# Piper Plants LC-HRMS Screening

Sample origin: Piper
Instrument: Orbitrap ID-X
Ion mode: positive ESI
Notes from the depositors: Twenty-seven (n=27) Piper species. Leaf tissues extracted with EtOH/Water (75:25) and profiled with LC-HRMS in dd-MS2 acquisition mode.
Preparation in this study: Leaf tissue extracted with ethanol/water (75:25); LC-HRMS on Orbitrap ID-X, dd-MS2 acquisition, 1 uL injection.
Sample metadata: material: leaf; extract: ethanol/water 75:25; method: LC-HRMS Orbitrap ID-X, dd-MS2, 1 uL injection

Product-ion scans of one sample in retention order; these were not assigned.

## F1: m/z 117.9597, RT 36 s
{58.0651/100|59.0729/64|59.9302/3|76.9329/7|94.9435/3}

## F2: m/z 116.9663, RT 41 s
{56.9651/61|57.9351/48|58.9330/14|75.9358/100|82.0142/4|84.9601/11|86.9933/5|93.9465/60|100.0250/6|111.9572/7}

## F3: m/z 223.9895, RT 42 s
{98.9776/23|116.9882/73|134.9988/100|144.9832/38|153.0094/12|162.9938/86|172.9783/38|190.9886/99|200.9733/12|218.9838/27}

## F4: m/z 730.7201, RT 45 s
{122.9262/100|124.9243/5|190.9148/17|206.8895/20|208.8859/3|212.8460/4|258.9039/4|274.8778/14|290.8518/4|292.8489/2}

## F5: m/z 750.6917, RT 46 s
{122.9244/100|124.9225/24|206.8863/20|212.8428/54|296.8029/15|370.7484/43|386.7228/67|454.7097/78|470.6839/45|538.6707/18}

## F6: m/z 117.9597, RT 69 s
{58.0650/100|59.0729/62|59.9301/3|76.9328/6|94.9435/2}

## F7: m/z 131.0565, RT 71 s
{56.0368/11|71.9292/100|72.9370/36|84.0555/80|85.0633/72|89.9398/18|90.9476/18|98.9555/7|107.9504/26|116.9662/12}

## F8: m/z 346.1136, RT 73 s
{85.4090/5|107.6109/6|110.6901/5|133.3192/6|148.0400/15|166.0511/100|184.0618/57|184.5290/6}

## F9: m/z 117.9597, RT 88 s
{58.0650/100|59.0728/64|59.9301/3|76.9328/7|94.9434/3}

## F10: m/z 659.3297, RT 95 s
{121.0648/40|166.1227/23|312.1807/100}

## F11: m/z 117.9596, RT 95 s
{58.0650/100|59.0728/61|59.9301/4|76.9328/8|94.9434/4}

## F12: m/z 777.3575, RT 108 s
{113.1252/4|121.0200/4|173.0382/6|173.0748/17|201.0690/27|245.0594/13|258.0909/29|260.1427/30|304.1336/100|565.6652/7}

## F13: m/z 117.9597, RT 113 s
{58.0650/100|59.0728/62|59.9301/3|76.9328/6|94.9433/3}

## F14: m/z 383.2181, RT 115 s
{121.0655/100|123.8869/4|166.1240/49|312.1833/17}

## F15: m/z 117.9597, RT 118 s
{58.0651/100|59.0729/63|59.9302/3|76.9329/7|94.9435/3}

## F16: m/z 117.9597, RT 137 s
{58.0650/100|59.0728/64|76.9328/4|94.9434/2}

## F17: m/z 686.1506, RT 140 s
{148.8314/6|268.0036/13|292.0047/15|304.0050/26|310.0164/9|314.0227/8|344.0329/8|362.0448/22|370.0356/100|371.0452/10}

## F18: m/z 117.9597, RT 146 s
{58.0650/100|59.0728/67|59.9301/2|76.9328/6|94.9434/2}

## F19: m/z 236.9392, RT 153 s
{55.9342/61|130.9354/3|147.0629/4|162.0551/24|163.0585/100|169.9332/14|183.9125/5|191.0538/4|203.9398/7|217.9671/3}

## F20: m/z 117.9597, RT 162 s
{58.0651/100|59.0729/61|59.9302/2|76.9330/5|94.9436/3}

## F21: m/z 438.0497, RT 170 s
{117.9875/3|123.0440/8|133.0286/10|135.0450/2|136.0755/4|149.0236/11|151.0391/100|216.0332/12|262.0383/3|278.0224/3}

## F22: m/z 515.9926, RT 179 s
{259.7576/4|275.2678/4|321.9935/47|347.9963/5|349.0038/100|351.0133/7|376.9993/27|395.0090/19|413.0196/20|431.0310/5}

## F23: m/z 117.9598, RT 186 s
{58.0651/100|59.0729/64|76.9329/5|94.9435/2}

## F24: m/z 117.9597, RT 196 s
{58.0650/100|59.0728/63|59.9301/2|76.9328/5}

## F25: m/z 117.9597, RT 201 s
{58.0650/100|59.0728/64|59.9301/2|76.9328/5}

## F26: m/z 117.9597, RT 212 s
{58.0650/100|59.0728/62|59.9301/2|76.9328/4}

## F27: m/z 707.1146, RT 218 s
{265.0529/7|281.0146/7|281.0513/82|293.0522/21|308.0628/13|309.0463/23|311.0621/22|336.0576/9|337.0421/100|354.0692/60}

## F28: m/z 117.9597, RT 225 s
{58.0654/100|59.0732/63|76.9333/4}

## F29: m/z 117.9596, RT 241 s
{58.0650/100|59.0729/63|76.9329/3}

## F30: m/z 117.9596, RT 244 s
{58.0650/100|59.0728/60|76.9328/3}
